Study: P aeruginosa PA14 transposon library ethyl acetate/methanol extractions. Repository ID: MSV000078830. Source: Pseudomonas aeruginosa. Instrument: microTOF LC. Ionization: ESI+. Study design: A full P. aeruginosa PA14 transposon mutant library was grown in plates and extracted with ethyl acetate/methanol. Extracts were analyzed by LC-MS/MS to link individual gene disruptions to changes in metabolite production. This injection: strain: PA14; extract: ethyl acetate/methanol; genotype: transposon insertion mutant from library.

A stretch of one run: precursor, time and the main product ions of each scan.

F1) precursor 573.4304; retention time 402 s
175.059 = 5
211.114 = 6
245.164 = 5
288.193 = 7
314.218 = 5
315.235 = 4
366.877 = 5
553.392 = 4
570.371 = 4
573.433 = 100

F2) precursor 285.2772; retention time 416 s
79.047 = 7
118.067 = 7
131.988 = 10
132.047 = 8
146.057 = 10
161.048 = 6
163.957 = 8
173.084 = 8
174.053 = 8
175.059 = 100
175.871 = 6
176.066 = 9
186.055 = 35
187.053 = 9
188.074 = 17
200.066 = 8
201.070 = 13
214.089 = 8
226.213 = 6
228.086 = 8
258.137 = 8

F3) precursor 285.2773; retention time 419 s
146.057 = 8
150.094 = 12
158.053 = 11
174.048 = 22
174.125 = 7
175.057 = 40
177.073 = 10
183.069 = 11
186.055 = 100
187.057 = 14
195.102 = 7
199.084 = 9
200.081 = 6
202.085 = 18
216.099 = 12
226.213 = 7
246.824 = 7
254.158 = 8
268.166 = 12

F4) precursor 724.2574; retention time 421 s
226.951 = 3
241.197 = 3
260.161 = 3
279.105 = 2
292.993 = 2
333.029 = 6
335.026 = 4
342.133 = 2
359.043 = 7
361.043 = 4
377.056 = 2
399.069 = 5
400.077 = 3
401.079 = 3
415.098 = 8
417.102 = 3
433.127 = 3
449.121 = 3
481.054 = 2
493.160 = 2
614.414 = 3
627.164 = 2
667.197 = 11
668.205 = 5
669.206 = 6
683.229 = 100
684.228 = 40
685.228 = 51
686.227 = 11
721.347 = 5
722.346 = 4

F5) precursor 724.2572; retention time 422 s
100.113 = 3
102.126 = 2
226.947 = 3
241.191 = 4
261.146 = 3
324.998 = 3
331.059 = 4
333.036 = 4
335.026 = 4
342.063 = 3
349.057 = 8
355.250 = 4
359.041 = 9
360.048 = 4
381.074 = 4
399.077 = 7
414.265 = 3
415.105 = 11
417.101 = 4
433.120 = 4
437.089 = 2
562.684 = 4
611.140 = 2
627.167 = 5
628.170 = 3
663.419 = 3
667.201 = 18
668.197 = 7
669.192 = 6
683.229 = 100
684.230 = 41
685.229 = 42
686.227 = 11
687.222 = 3
721.353 = 4
722.365 = 6

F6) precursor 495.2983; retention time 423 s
158.968 = 5
174.007 = 6
213.073 = 9
324.286 = 5
381.190 = 5
399.335 = 7
492.368 = 7
495.295 = 100

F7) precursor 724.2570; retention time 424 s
83.052 = 3
173.134 = 3
200.951 = 2
244.985 = 3
333.032 = 6
335.036 = 3
349.067 = 5
359.042 = 9
361.039 = 2
379.039 = 3
381.067 = 3
393.068 = 3
399.072 = 3
400.084 = 3
413.030 = 2
415.101 = 3
417.113 = 4
433.126 = 5
435.113 = 3
451.101 = 3
493.141 = 4
565.183 = 3
627.184 = 6
629.167 = 4
667.206 = 19
668.213 = 4
669.218 = 5
670.190 = 6
683.235 = 100
684.234 = 29
685.234 = 40
686.235 = 10
687.206 = 3
703.269 = 3
721.362 = 7
722.370 = 7

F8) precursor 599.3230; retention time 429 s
229.146 = 1
260.163 = 50
261.167 = 8
262.175 = 2
265.158 = 1
301.181 = 1
365.268 = 1
501.725 = 1
599.321 = 100

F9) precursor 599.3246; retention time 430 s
166.086 = 1
168.080 = 1
177.047 = 1
205.000 = 1
211.083 = 1
216.098 = 1
226.951 = 1
255.219 = 1
258.147 = 1
260.163 = 16
261.169 = 5
262.177 = 1
269.253 = 1
275.113 = 1
286.183 = 1
294.110 = 1
314.206 = 1
316.119 = 1
325.308 = 1
341.850 = 1
381.289 = 1
410.170 = 1
483.545 = 1
491.271 = 1
505.283 = 1
509.364 = 1
586.055 = 1
592.833 = 1
595.381 = 1
596.377 = 1
596.766 = 1
597.352 = 1
597.463 = 1
599.324 = 100

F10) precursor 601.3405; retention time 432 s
226.946 = 1
260.164 = 1
268.166 = 1
282.025 = 1
286.022 = 1
475.102 = 1
497.308 = 1
598.407 = 1
599.323 = 40
601.338 = 100

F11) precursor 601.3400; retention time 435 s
158.963 = 2
173.066 = 3
211.170 = 2
226.955 = 3
232.127 = 2
241.207 = 3
255.226 = 2
260.161 = 4
261.176 = 2
270.247 = 2
295.017 = 2
309.127 = 3
314.224 = 2
318.162 = 2
323.333 = 2
324.216 = 2
328.165 = 2
339.227 = 2
344.117 = 2
353.845 = 2
390.316 = 2
403.267 = 2
477.133 = 2
478.219 = 3
484.485 = 2
505.267 = 4
506.328 = 2
523.560 = 2
553.377 = 2
557.372 = 2
579.085 = 4
598.387 = 3
599.318 = 30
601.338 = 100

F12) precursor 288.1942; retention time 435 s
78.109 = 2
131.067 = 2
146.058 = 14
147.064 = 17
148.070 = 2
159.072 = 5
159.958 = 2
161.043 = 4
172.112 = 2
174.051 = 5
175.062 = 47
176.059 = 5
186.053 = 22
187.057 = 5
188.072 = 14
189.073 = 6
199.066 = 3
200.119 = 3
201.085 = 2
202.077 = 3
206.976 = 2
212.078 = 2
214.119 = 3
223.107 = 2
224.862 = 2
226.202 = 3
242.109 = 2
273.147 = 2
286.177 = 36
288.192 = 100
